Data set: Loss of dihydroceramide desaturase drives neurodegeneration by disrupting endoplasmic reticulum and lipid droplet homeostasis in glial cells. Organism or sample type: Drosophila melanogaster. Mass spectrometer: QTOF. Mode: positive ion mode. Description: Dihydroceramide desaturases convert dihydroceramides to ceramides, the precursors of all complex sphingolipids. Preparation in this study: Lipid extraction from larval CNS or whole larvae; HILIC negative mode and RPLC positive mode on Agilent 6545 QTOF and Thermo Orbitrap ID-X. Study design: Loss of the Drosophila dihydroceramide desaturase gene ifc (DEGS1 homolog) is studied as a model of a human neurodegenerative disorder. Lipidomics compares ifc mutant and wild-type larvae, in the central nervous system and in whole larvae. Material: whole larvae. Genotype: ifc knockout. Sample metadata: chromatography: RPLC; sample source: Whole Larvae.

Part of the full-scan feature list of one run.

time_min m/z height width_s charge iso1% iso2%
16.73 940.482 2.1e3 9 1 44 -
16.73 832.496 1.7e3 9 1 56 34
16.74 580.493 7.8e3 7 1 44 16
16.74 1550.014 2.1e3 6 1 107 47
16.74 556.454 1.5e3 3 - - -
16.75 802.476 2.2e3 9 1 53 -
16.75 796.526 1.5e3 6 - - -
16.76 542.478 3.5e3 20 - - -
16.76 854.490 3.1e3 10 1 54 -
16.76 871.478 1.6e3 11 1 39 -
16.77 922.476 1.8e3 11 1 57 -
16.78 490.338 1.5e3 31 - - -
16.78 506.420 1.4e3 33 - - -
16.79 1221.826 1.4e3 5 1 77 -
16.80 1199.772 3.0e3 5 1 79 44
16.80 1194.816 4.2e3 7 1 91 40
16.80 570.557 2.3e3 7 1 51 -
16.81 563.407 6.5e3 14 1 39 -
16.81 1215.746 5.6e3 5 1 72 35
16.81 556.540 2.0e3 7 1 40 -
16.83 550.459 4.3e3 7 1 32 17
16.84 613.624 3.1e3 6 1 39 -
16.84 241.222 2.7e3 15 - - -
16.84 599.607 2.1e3 6 1 54 -
16.84 52.005 1.6e3 35 - - -
16.84 543.481 1.5e3 23 - - -
16.85 924.269 6.3e3 5 1 93 80
16.85 146.165 3.7e3 19 - - -
16.85 951.279 1.7e3 5 1 94 72
16.85 318.243 1.6e3 15 - - -
16.85 90.977 1.5e3 18 - - -
16.85 764.571 1.4e3 9 - - -
16.85 740.543 2.7e3 7 1 54 -
16.85 220.935 2.0e3 15 - - -
16.85 84.081 1.5e3 3 - - -
16.86 702.587 6.2e3 6 1 50 18
16.86 369.257 1.9e3 15 - - -
16.88 751.538 1.5e3 7 - - -
16.90 798.600 9.2e3 9 1 52 -
16.90 548.437 4.5e3 15 - - -
16.90 85.051 2.9e3 17 - - -
16.90 748.486 2.0e3 6 1 57 -
16.90 266.244 1.6e3 15 - - -
16.90 601.423 7.4e3 13 1 53 22
16.90 726.504 4.3e3 6 1 42 -
16.90 227.207 1.6e3 12 - - -
16.91 131.112 3.6e3 17 - - -
16.91 225.210 3.5e3 15 - - -
16.91 652.624 2.4e3 9 1 43 -
16.91 760.201 1.7e3 6 1 72 75
16.91 64.006 1.5e3 13 - - -
16.92 628.551 2.9e3 7 1 44 -
16.93 565.388 8.0e3 6 1 35 14
16.93 441.298 2.0e3 22 - - -
16.94 734.569 8.6e3 7 1 48 13
16.94 113.082 2.5e3 12 - - -
16.94 160.181 2.3e3 18 - - -
16.95 363.231 2.0e3 16 - - -
16.95 226.952 1.9e3 14 - - -
16.95 80.948 1.4e3 9 - - -
16.96 110.009 1.7e3 21 - - -
16.96 355.242 1.6e3 15 - - -
16.97 317.242 3.7e3 16 - - -
16.97 303.226 1.7e3 14 - - -
16.98 239.225 7.2e3 16 - - -
16.98 88.088 3.5e3 18 - - -
16.98 425.214 1.8e3 16 - - -
17.00 627.438 8.2e3 4 1 38 17
17.00 606.509 6.0e3 6 1 46 12
17.00 123.089 2.0e3 27 - - -
17.01 777.549 5.0e3 7 1 52 -
17.01 774.502 1.9e3 4 1 43 -
17.02 752.521 4.5e3 7 1 50 -
17.04 781.557 1.4e3 12 - - -
17.04 918.541 1.1e4 9 1 48 17
17.04 986.530 2.0e3 9 1 56 -
17.04 935.526 1.8e3 9 1 48 -
17.05 841.528 5.3e3 8 1 82 38
17.05 970.556 2.9e3 10 1 49 -
17.05 964.531 2.4e3 9 1 65 40
17.05 934.519 1.7e3 12 - - -
17.05 912.524 1.5e3 9 - - -
17.06 889.686 5.4e3 9 1 53 -
17.06 902.519 2.5e3 10 - - -
17.06 844.536 2.3e3 9 1 67 -
17.06 791.558 1.4e3 8 2 53 -
17.07 883.518 2.3e3 9 - - -
17.07 802.556 2.1e3 7 - - -
17.07 1191.336 1.8e3 6 2 127 -
17.07 804.620 1.6e3 9 1 49 -
17.08 772.584 1.0e4 8 - - -
17.08 779.558 2.3e3 7 2 82 -
17.08 790.555 2.1e3 7 2 83 -
17.08 1230.343 1.7e3 6 - - -
17.08 896.546 1.6e3 11 - - -
17.09 773.081 2.7e3 6 - - -
17.09 1151.363 2.5e3 5 2 175 -
17.09 1531.147 2.0e3 5 2 194 -
17.09 959.532 1.6e3 10 - - -
17.09 840.526 1.0e4 9 - - -
17.09 1542.646 5.3e3 5 2 249 -
17.09 1196.349 2.6e3 5 2 135 -
17.09 980.511 2.3e3 9 - - -
17.09 1185.354 2.2e3 5 2 175 -
17.09 828.560 2.0e3 11 - - -
17.09 184.074 1.9e3 15 - - -
17.09 1204.845 1.9e3 7 2 141 -
17.10 665.583 1.9e3 12 1 55 -
17.11 881.538 2.1e3 9 - - -
17.11 884.528 1.4e3 9 1 52 -
17.12 868.545 6.4e3 16 - - -
17.12 958.529 2.8e3 9 - - -
17.12 880.535 2.2e3 9 - - -
17.12 1544.654 1.9e3 5 2 141 -
17.12 829.563 1.7e3 10 - - -
17.12 813.554 1.6e3 6 - - -
17.12 981.514 1.5e3 9 - - -
17.13 903.522 1.6e3 9 - - -
17.13 969.501 1.5e3 9 - - -
17.14 1164.869 1.8e3 7 2 71 -
17.14 1175.364 4.9e3 5 2 156 -
17.14 869.547 2.4e3 17 - - -
17.15 687.559 1.9e3 10 1 42 -
17.15 1218.355 1.5e3 7 2 77 -
17.15 123.092 1.4e3 5 - - -
17.16 570.472 6.1e3 9 1 37 14
17.16 1557.662 1.7e3 4 1 53 -
17.16 575.428 1.5e3 5 1 47 -
17.17 785.086 4.8e3 6 1 30 -
17.17 1568.158 3.3e3 6 1 132 -
17.17 605.550 2.9e3 5 1 48 -
17.18 1546.174 3.8e3 8 1 87 50
17.19 1188.372 5.9e3 5 2 153 -
17.19 996.567 2.0e3 11 1 48 -
17.19 1177.374 1.8e3 7 2 112 -
17.19 1217.852 1.4e3 6 - - -
17.19 1570.167 2.5e3 5 2 106 -
17.19 909.533 2.1e3 10 1 58 -
17.19 1581.169 1.7e3 5 2 170 -
17.19 938.539 1.4e3 10 - - -
17.20 1624.657 1.4e3 5 - - -
17.21 1190.384 3.2e3 6 2 132 -
17.21 1583.174 2.8e3 4 2 144 -
17.21 892.543 2.8e3 11 - - -
17.21 1243.861 1.7e3 9 2 114 -
17.21 1597.182 1.7e3 5 - - -
17.22 1594.174 9.0e3 5 1 128 71
17.22 870.551 2.5e3 10 1 58 -
17.22 1269.365 1.8e3 5 2 133 -
17.22 805.574 1.8e3 7 2 102 -
17.22 1230.358 1.7e3 5 2 183 -
17.22 839.563 1.6e3 15 2 101 -
17.23 1594.676 5.6e3 4 2 205 -
17.23 748.584 4.7e3 9 - - -
17.23 906.550 2.7e3 10 1 73 50
17.23 1224.375 2.2e3 5 2 148 -
17.23 873.561 1.5e3 7 1 55 -
17.23 1261.851 1.4e3 6 1 54 -
17.24 1235.372 2.2e3 5 2 159 -
17.24 816.571 2.1e3 7 2 74 -
17.24 1232.864 1.7e3 6 1 53 -
17.24 830.638 1.5e3 8 1 69 -
17.24 915.701 4.6e3 10 1 53 22
17.24 1006.526 2.2e3 11 1 61 -
17.24 854.574 1.9e3 9 - - -
17.24 865.576 1.5e3 9 2 108 -
17.25 866.541 8.7e3 11 - - -
17.25 984.544 2.4e3 9 1 68 -
17.25 749.587 2.1e3 8 - - -
17.26 990.547 2.2e3 11 1 56 -
17.26 895.564 1.9e3 10 - - -
17.26 1012.544 1.8e3 11 - - -
17.27 944.557 8.1e3 11 1 49 16
17.27 756.553 2.7e3 12 - - -
17.28 928.534 2.5e3 11 1 59 -
17.28 804.568 1.4e3 6 - - -
17.29 513.451 3.0e3 6 1 45 -
17.29 614.571 3.7e3 5 1 46 -
17.29 596.489 3.3e3 7 1 38 -
17.30 603.421 3.4e3 6 - - -
17.31 803.565 2.8e3 6 - - -
17.31 601.444 2.0e3 5 1 63 -
17.33 790.560 7.3e3 8 - - -
17.34 317.241 2.7e3 8 - - -
17.34 812.546 2.4e3 11 - - -
17.35 570.472 5.8e3 7 1 38 18
17.35 575.428 4.7e3 6 1 39 -
17.36 239.225 4.8e3 7 1 19 39
17.36 791.563 3.5e3 9 - - -
17.36 225.209 2.7e3 5 - - -
17.36 591.402 2.6e3 5 1 39 -
17.36 654.567 1.5e3 6 1 50 -
17.37 1073.892 1.9e3 4 1 77 -
17.37 549.413 1.7e3 12 - - -
17.38 129.139 1.6e3 9 - - -
17.38 123.088 1.6e3 25 - - -
17.39 629.435 2.1e3 5 1 44 -
17.39 822.597 2.0e3 5 1 55 -
17.41 1099.908 9.7e3 5 1 76 30
17.41 898.477 1.5e3 9 - - -
